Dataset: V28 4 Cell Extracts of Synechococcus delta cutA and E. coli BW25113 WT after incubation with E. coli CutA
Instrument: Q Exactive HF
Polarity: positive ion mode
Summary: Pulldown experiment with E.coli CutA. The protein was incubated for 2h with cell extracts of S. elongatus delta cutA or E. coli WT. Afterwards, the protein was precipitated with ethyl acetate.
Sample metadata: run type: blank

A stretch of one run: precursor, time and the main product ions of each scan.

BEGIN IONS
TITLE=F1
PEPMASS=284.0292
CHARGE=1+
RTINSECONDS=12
65.9400 19
73.0472 35
91.0577 62
93.0546 37
223.9365 21
224.7412 22
267.9963 25
269.9763 100
269.9997 83
END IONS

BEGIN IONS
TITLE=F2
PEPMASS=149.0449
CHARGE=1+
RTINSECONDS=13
73.0475 48
75.0267 26
79.9494 13
91.0579 100
93.0372 51
93.0551 15
107.9059 19
115.9703 39
116.9664 13
121.0288 31
121.0654 11
131.0318 14
143.9273 21
149.0443 64
END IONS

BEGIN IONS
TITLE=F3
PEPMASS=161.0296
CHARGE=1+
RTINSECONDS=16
85.0137 3
88.0217 3
103.0244 16
105.0032 4
115.0240 4
119.0853 3
121.0345 13
131.0192 6
133.0346 100
133.0649 30
133.1012 3
151.0452 52
156.0505 3
161.0295 67
END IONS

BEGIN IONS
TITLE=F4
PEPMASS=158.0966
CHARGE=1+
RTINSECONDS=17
72.0814 7
75.9360 25
78.9974 4
93.9464 10
97.0080 14
106.9923 9
111.9569 4
113.0599 9
116.9620 24
116.9718 7
125.0026 38
134.9725 35
152.9830 5
158.0964 100
END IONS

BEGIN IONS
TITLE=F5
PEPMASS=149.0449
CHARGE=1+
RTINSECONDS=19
65.0391 39
66.9495 24
75.0268 30
91.0576 67
93.0367 45
97.0079 33
104.9620 34
111.0234 64
121.0285 100
121.0379 24
122.9725 24
125.0023 42
125.8275 26
149.0447 53
END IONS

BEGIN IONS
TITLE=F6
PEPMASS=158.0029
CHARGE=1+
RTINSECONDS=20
72.0815 6
78.9975 9
97.0080 38
106.9922 25
113.0598 7
116.9719 3
125.0026 100
134.9727 3
148.0187 2
END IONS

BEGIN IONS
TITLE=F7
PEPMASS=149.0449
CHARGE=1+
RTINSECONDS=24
65.0390 28
73.0472 53
75.0268 31
91.0575 89
93.0368 55
97.0077 27
111.0230 43
121.0284 100
121.0381 24
121.0654 20
125.0029 21
149.0445 63
END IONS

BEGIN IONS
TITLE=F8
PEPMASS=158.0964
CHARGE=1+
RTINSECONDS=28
55.9350 3
72.0814 7
78.9977 10
95.0492 2
97.0080 33
106.9923 25
113.0600 8
125.0026 92
148.0186 2
158.0964 100
END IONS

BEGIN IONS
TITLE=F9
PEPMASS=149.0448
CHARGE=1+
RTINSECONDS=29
50.9121 17
57.0650 19
65.0390 21
73.0472 62
75.0266 32
91.0579 100
93.0368 52
121.0284 69
145.8292 23
149.0444 100
END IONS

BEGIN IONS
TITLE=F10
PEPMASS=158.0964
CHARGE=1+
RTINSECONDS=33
55.9350 6
72.0814 7
78.9976 8
90.9479 2
97.0080 36
106.9922 24
113.0599 7
125.0026 95
128.0706 2
128.9505 3
146.9612 3
148.0190 2
153.9554 2
158.0964 100
END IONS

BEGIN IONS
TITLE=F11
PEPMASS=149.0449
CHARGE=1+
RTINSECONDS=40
65.0390 17
73.0472 44
75.0266 25
91.0580 100
93.0371 49
121.0285 44
149.0446 61
END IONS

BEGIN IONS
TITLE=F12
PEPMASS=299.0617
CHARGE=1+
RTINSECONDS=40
91.0580 5
268.9966 5
281.1312 4
283.0280 28
285.0284 21
299.0616 100
END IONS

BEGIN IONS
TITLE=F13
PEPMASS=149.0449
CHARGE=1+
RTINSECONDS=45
52.9742 10
65.0394 12
73.0472 42
75.0266 33
91.0578 100
93.0376 52
121.0284 41
121.0389 13
149.0450 60
END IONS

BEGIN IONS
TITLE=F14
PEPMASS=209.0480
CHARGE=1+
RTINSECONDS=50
123.0232 52
135.0232 100
153.0338 44
173.0390 30
182.1483 13
185.9273 18
203.9381 80
END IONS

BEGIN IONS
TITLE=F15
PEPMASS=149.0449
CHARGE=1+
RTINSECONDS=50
65.0391 20
73.0473 44
75.0267 31
91.0577 100
93.0372 51
121.0286 43
121.0393 13
149.0449 57
END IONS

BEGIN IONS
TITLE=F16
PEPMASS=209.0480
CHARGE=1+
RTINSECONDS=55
81.0576 16
123.0235 59
135.0233 100
153.0333 44
161.0379 19
173.0394 24
185.9279 28
203.9385 87
END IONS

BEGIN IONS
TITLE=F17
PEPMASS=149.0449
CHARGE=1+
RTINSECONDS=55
65.0392 21
73.0473 59
75.0265 32
91.0578 100
93.0372 53
121.0285 36
129.0807 14
149.0452 69
END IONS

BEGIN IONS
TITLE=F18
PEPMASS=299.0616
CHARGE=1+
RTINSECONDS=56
177.1807 4
220.8947 12
233.2129 4
268.9973 6
281.0509 7
283.0290 19
285.0275 16
287.9297 4
299.0616 100
END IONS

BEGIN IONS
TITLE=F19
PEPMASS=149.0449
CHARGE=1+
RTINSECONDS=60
73.0475 52
75.0267 35
76.9435 10
83.9169 10
91.0579 100
93.0367 39
121.0284 45
131.0471 9
149.0445 66
END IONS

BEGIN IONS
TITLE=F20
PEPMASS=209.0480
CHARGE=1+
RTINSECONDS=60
66.8890 11
123.0237 47
135.0232 100
153.0340 41
173.0383 32
185.9276 17
203.9391 72
END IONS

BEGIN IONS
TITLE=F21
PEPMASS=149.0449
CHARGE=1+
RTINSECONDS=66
65.0392 13
66.0967 10
73.0473 43
75.0266 40
91.0578 100
93.0369 41
121.0284 42
149.0451 67
END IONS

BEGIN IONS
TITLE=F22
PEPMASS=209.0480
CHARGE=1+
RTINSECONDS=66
89.1221 13
123.0235 56
135.0234 100
153.0344 42
161.0397 22
173.0387 36
185.9270 26
188.7931 19
203.9384 71
END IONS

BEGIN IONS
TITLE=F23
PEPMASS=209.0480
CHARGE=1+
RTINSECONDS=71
99.9009 12
123.0235 50
135.0228 100
153.0338 40
161.0384 16
173.0395 28
175.0564 15
185.9279 21
203.9384 58
END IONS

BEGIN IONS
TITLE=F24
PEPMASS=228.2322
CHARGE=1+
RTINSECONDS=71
57.0703 6
142.9821 5
153.9859 4
154.9814 14
172.9918 5
199.0075 11
228.2319 100
END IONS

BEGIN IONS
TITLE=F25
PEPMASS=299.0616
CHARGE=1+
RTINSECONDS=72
73.0471 4
91.0579 7
115.9760 3
199.1900 4
220.8764 5
220.9007 6
268.9969 8
283.0294 19
285.0271 21
291.2235 4
299.0618 100
END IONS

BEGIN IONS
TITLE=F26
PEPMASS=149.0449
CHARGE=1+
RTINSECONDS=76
65.0395 14
73.0473 45
75.0267 35
91.0580 100
93.0373 58
119.0158 12
121.0286 29
121.0651 11
139.9815 12
149.0449 69
END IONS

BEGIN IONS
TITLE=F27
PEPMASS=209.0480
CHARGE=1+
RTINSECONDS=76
55.0494 15
98.0147 15
123.0232 62
135.0233 100
153.0341 48
161.0382 17
173.0391 38
185.9289 26
190.9355 17
203.9382 77
END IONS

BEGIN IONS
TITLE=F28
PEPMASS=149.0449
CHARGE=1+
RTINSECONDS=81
57.9349 10
73.0473 49
75.0268 24
79.9011 9
91.0580 100
93.0374 45
121.0286 51
149.0448 63
END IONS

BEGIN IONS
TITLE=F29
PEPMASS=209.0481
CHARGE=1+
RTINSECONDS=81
83.9816 12
119.0435 14
123.0233 41
135.0234 100
153.0334 31
161.0397 14
173.0394 24
203.9389 77
END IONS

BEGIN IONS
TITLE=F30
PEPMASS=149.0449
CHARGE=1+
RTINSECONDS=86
73.0473 54
75.0266 49
91.0577 100
93.0369 48
118.0000 15
121.0285 48
149.0452 72
END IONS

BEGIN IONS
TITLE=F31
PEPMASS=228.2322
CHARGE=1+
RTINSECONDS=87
57.0704 3
142.9816 4
154.9816 11
168.9972 4
198.0117 4
199.0077 11
228.2321 100
END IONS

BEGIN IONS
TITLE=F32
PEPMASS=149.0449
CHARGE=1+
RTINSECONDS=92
73.0473 56
75.0267 35
91.0580 100
93.0367 45
93.0703 14
121.0285 58
121.0383 20
149.0449 85
END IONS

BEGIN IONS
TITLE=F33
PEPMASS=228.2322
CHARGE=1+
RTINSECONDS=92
57.0705 3
75.9804 2
142.9816 5
154.9819 14
172.9928 3
199.0081 11
228.2322 100
END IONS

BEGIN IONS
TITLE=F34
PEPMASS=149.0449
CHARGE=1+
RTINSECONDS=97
60.0615 14
65.0392 16
73.0473 59
75.0267 51
90.0578 16
91.0578 100
93.0368 58
115.9705 24
121.0283 53
149.0444 87
END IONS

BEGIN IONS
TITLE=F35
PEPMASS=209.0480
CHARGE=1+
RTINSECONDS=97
97.0075 16
123.0231 49
135.0234 100
153.0340 41
173.0389 37
185.9267 16
203.9383 78
END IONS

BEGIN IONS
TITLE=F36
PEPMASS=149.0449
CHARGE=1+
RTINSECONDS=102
53.9808 12
73.0472 38
75.0267 36
91.0579 100
91.9685 12
93.0369 44
121.0285 40
149.0445 69
END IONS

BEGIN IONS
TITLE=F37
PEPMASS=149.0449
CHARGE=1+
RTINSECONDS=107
65.0390 14
73.0473 47
75.0266 28
77.0566 10
91.0579 100
93.0372 55
115.9702 16
116.9665 12
119.1188 12
121.0289 59
121.0382 12
149.0444 67
END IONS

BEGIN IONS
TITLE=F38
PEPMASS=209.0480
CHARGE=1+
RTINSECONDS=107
85.0911 17
123.0233 55
127.8513 18
135.0232 90
153.0335 31
173.0388 32
185.9278 18
203.9381 100
END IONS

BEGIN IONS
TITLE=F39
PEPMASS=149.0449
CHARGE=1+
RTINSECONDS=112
65.0392 24
68.9002 12
73.0472 57
73.9712 12
75.0268 35
89.8632 15
91.0579 100
93.0377 67
115.9704 15
121.0286 51
149.0449 88
END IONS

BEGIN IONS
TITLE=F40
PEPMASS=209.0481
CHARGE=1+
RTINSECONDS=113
123.0230 30
135.0231 80
153.0337 40
154.1936 16
173.0379 32
203.9383 100
END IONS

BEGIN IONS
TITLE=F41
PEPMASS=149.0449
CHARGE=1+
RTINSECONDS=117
65.0392 14
73.0474 51
75.0267 28
77.0074 8
81.9232 8
91.0579 100
93.0371 47
115.9700 11
121.0285 23
149.0452 74
END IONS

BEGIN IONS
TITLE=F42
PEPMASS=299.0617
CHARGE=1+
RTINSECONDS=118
91.0575 7
150.0927 6
193.9771 7
202.0616 5
220.8763 19
220.9032 7
268.9963 10
272.0365 7
276.0072 5
281.0501 6
283.0289 22
285.0295 10
299.0621 100
END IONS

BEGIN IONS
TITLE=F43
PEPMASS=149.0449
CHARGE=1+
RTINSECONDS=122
66.9093 10
73.0473 52
75.0266 36
81.9575 12
91.0578 100
93.0371 59
121.0288 60
133.1066 11
149.0448 78
END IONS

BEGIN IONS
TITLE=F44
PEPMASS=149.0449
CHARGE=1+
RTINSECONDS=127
73.0473 49
75.0267 28
80.9496 9
91.0581 100
93.0367 49
118.8483 11
121.0287 52
149.0448 77
END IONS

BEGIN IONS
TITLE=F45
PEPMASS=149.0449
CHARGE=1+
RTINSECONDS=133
73.0473 47
75.0265 33
81.9009 10
81.9072 11
91.0579 100
93.0369 46
115.9703 19
121.0286 54
121.0383 11
149.0454 67
END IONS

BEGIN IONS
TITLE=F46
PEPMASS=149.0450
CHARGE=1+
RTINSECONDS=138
65.0392 17
66.9631 12
73.0472 50
75.0265 34
91.0579 100
93.0374 59
121.0288 55
149.0449 76
END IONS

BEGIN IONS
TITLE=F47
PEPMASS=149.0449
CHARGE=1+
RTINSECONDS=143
65.0390 19
73.0474 37
74.9431 12
75.0264 30
88.9219 10
91.0578 100
91.9335 11
93.0371 53
115.9698 14
121.0285 52
121.0378 12
149.0448 71
END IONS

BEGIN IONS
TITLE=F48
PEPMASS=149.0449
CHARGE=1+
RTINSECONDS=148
65.0390 23
73.0475 51
75.0267 40
91.0578 100
93.0369 52
115.9704 22
121.0285 54
149.0450 83
END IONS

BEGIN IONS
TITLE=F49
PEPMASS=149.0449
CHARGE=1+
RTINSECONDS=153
65.0394 13
73.0473 36
75.0266 31
91.0579 100
93.0369 35
95.8541 11
121.0290 62
121.0382 12
149.0444 59
END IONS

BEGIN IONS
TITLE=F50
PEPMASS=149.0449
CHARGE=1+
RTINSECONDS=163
65.0389 16
73.0471 32
75.0268 24
91.0580 100
93.0365 35
115.9699 11
121.0285 57
121.0378 9
149.0445 69
END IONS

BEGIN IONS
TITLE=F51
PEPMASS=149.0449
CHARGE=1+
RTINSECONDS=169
65.0391 28
73.0472 54
75.0265 29
91.0580 100
93.0365 42
114.9797 13
115.9701 18
121.0285 63
131.8917 12
149.0446 75
END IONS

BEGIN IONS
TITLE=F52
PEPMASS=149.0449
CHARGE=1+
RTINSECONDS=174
65.0392 20
73.0473 56
75.0267 22
91.0578 100
93.0369 58
121.0287 94
121.0389 20
139.8819 16
149.0446 77
END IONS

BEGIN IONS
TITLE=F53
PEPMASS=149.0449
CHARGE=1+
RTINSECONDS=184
65.0393 15
73.0472 47
75.0264 30
91.0578 100
93.0370 45
121.0284 91
121.0387 26
149.0452 67
END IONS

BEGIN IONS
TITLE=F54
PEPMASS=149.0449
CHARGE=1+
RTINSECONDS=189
65.0392 19
73.0474 60
75.0263 18
91.0579 100
93.0366 48
115.9690 18
121.0283 60
121.0387 21
149.0452 72
END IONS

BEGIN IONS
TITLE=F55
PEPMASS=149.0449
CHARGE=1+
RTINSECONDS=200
52.9569 12
59.0031 14
65.0393 33
68.0509 13
73.0473 52
73.9357 14
75.0266 26
91.0581 100
93.0367 48
121.0284 67
133.0129 17
139.0524 14
149.0447 74
END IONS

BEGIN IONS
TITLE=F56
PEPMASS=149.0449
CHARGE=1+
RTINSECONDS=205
65.0392 19
73.0473 47
75.0265 37
91.0579 100
93.0368 42
111.0440 13
121.0284 56
121.0379 13
133.0141 13
149.0445 63
END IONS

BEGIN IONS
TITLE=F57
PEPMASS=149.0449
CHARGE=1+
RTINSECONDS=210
73.0475 54
75.0269 38
91.0580 100
93.0368 51
121.0286 55
136.1053 14
149.0445 72
END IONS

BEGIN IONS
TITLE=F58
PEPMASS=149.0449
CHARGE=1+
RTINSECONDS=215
65.0391 15
73.0472 37
75.0266 24
91.0578 100
93.0368 42
121.0284 41
149.0451 62
END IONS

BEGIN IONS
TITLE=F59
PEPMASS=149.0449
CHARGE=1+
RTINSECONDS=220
65.0392 16
73.0475 40
75.0267 25
91.0578 100
93.0371 41
121.0286 43
121.0383 14
149.0444 55
END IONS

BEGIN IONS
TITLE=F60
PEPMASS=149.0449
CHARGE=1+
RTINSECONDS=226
65.0392 31
73.0473 52
75.0266 33
91.0577 100
93.0368 42
93.0705 15
121.0289 86
121.0378 19
149.0448 73
END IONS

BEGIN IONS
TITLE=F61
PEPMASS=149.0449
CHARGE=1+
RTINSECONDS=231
65.0391 27
73.0474 45
75.0266 30
91.0578 100
93.0368 48
96.0734 12
121.0288 93
121.0374 18
149.0442 62
END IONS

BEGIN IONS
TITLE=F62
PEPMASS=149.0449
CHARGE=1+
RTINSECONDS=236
65.0392 23
73.0474 55
75.0267 29
91.0579 100
93.0368 48
107.0860 20
116.0526 14
121.0284 58
121.0656 15
149.0453 83
END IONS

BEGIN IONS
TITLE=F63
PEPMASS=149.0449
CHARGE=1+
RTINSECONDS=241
73.0473 56
75.0267 28
91.0579 100
93.0371 45
121.0284 66
149.0444 69
END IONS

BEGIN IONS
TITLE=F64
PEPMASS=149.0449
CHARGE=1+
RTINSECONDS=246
73.0475 42
75.0266 43
91.0577 100
93.0369 46
111.0434 12
121.0293 53
121.0377 15
149.0446 46
END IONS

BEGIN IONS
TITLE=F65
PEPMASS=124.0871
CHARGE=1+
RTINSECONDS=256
83.0609 12
96.0452 6
119.1389 6
120.9540 6
124.0870 100
END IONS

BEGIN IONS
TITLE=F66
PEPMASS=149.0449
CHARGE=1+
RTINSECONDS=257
65.0392 33
73.0474 48
75.0266 29
91.0580 77
93.0368 22
119.0210 10
121.0284 100
121.0385 17
140.8384 9
149.0444 51
END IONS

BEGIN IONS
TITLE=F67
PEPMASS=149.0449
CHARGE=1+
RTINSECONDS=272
65.0391 22
68.0122 16
73.0474 57
75.0267 40
91.0579 100
93.0369 46
93.9505 13
121.0284 54
149.0445 65
END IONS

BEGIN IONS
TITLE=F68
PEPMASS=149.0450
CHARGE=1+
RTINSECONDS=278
70.8812 12
73.0474 60
75.0268 27
75.8864 14
91.0578 100
93.0372 55
121.0285 53
149.0450 59
END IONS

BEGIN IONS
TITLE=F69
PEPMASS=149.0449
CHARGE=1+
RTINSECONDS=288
65.0391 17
72.1049 13
73.0473 52
75.0266 25
91.0577 100
93.0368 43
121.0284 61
121.0639 13
149.0447 50
END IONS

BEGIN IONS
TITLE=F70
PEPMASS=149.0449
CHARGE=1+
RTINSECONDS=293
73.0473 44
75.0266 19
91.0579 100
93.0367 48
121.0284 58
149.0445 73
END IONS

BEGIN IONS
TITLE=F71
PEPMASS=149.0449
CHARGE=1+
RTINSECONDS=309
65.0394 18
73.0473 48
75.0264 30
91.0579 100
93.0369 60
93.0701 14
105.0337 15
121.0288 70
121.0384 18
149.0450 65
END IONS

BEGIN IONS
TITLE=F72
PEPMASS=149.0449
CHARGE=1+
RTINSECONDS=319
65.0392 20
73.0201 16
73.0472 57
75.0266 41
91.0581 100
93.0370 48
121.0284 85
121.0386 32
149.0452 80
END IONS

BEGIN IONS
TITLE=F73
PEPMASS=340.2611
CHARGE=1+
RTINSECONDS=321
57.0705 12
74.0970 100
98.9845 34
303.3385 8
END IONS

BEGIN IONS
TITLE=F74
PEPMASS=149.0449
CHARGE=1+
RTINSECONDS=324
65.0392 17
68.0442 15
73.0473 66
75.0268 25
91.0578 100
93.0368 45
98.9763 19
121.0285 61
149.0444 75
END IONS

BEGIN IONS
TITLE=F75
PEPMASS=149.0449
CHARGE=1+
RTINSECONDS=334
65.0392 25
73.0473 49
75.0264 31
78.0902 13
91.0579 100
93.0368 51
93.0705 21
121.0284 88
121.0383 21
149.0449 50
END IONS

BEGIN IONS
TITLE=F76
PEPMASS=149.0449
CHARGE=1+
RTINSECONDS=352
72.8778 20
75.0265 20
91.0579 100
93.0369 45
121.0282 78
149.0446 55
END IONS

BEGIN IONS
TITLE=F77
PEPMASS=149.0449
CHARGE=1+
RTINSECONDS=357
57.0313 22
73.0472 43
91.0575 44
93.0368 28
95.9815 24
121.0283 100
149.0442 54
END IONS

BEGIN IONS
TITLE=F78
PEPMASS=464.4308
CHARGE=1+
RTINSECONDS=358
57.0707 11
59.9180 3
74.0970 100
139.0692 3
END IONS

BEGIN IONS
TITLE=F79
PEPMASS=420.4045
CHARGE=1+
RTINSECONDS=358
51.0170 4
57.0706 14
71.0862 8
74.0970 100
77.0688 3
149.0237 11
303.3126 4
362.4224 4
END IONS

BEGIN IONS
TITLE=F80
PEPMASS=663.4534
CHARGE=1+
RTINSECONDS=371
57.0707 15
66.9806 4
175.9359 5
176.8491 5
287.3095 6
324.6582 5
327.0781 34
383.1402 40
439.2032 60
495.2656 100
551.3294 36
607.3896 9
END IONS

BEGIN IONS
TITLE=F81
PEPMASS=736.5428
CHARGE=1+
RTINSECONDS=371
57.0706 14
74.0970 100
383.1406 4
439.2040 6
495.2651 11
551.3298 6
607.3893 4
END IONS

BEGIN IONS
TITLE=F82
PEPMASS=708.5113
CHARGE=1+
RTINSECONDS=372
55.0284 5
57.0704 14
224.1297 5
224.1533 7
251.0479 6
327.0783 21
383.1406 41
439.2035 65
495.2654 100
534.8800 5
551.3255 62
607.3907 31
663.4551 6
705.2468 5
END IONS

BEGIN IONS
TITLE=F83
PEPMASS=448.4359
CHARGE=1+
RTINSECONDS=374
53.5854 3
57.0704 11
61.7449 4
71.3440 3
73.4218 3
74.0970 100
94.4681 3
173.5189 3
219.3265 16
241.3175 4
303.3264 6
306.4428 4
END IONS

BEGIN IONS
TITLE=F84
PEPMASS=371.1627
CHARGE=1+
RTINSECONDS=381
58.9747 6
71.0860 7
91.0574 9
97.0747 5
101.0602 9
129.0547 15
147.0650 6
220.2599 13
255.8918 5
371.1626 100
END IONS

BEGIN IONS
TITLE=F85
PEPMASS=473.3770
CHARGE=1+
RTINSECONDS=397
53.8974 5
74.0970 100
115.1070 4
218.8491 17
218.8832 9
219.8301 8
219.8498 10
219.8706 6
303.3096 5
355.1285 6
450.2336 5
END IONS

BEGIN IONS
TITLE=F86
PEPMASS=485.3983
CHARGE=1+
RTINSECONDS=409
52.0640 5
57.0704 9
74.0970 100
218.7625 13
218.7893 25
243.9925 6
303.3370 9
END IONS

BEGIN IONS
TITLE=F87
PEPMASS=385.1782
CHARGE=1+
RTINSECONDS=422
53.5156 5
146.7039 5
181.0564 6
219.6431 18
219.6736 9
385.1789 100
END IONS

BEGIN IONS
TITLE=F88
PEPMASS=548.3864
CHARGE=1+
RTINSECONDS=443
57.0706 13
74.0970 100
109.9576 4
142.1635 4
276.9810 5
277.2852 5
293.2291 5
391.9887 4
536.3536 5
END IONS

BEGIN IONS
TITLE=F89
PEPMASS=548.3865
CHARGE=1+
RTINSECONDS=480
57.0705 11
71.0595 5
74.0970 100
77.9436 5
160.8973 6
220.0133 24
303.3208 6
337.7279 5
544.4465 5
END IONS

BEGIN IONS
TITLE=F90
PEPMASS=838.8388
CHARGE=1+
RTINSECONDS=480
90.9771 49
158.9641 50
226.9514 100
294.9399 4
303.3367 3
362.9260 19
430.9128 6
END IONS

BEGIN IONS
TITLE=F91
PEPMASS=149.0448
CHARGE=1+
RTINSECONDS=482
73.0473 30
91.0576 100
93.0374 26
119.9802 28
121.0284 61
124.8859 26
149.0444 41
END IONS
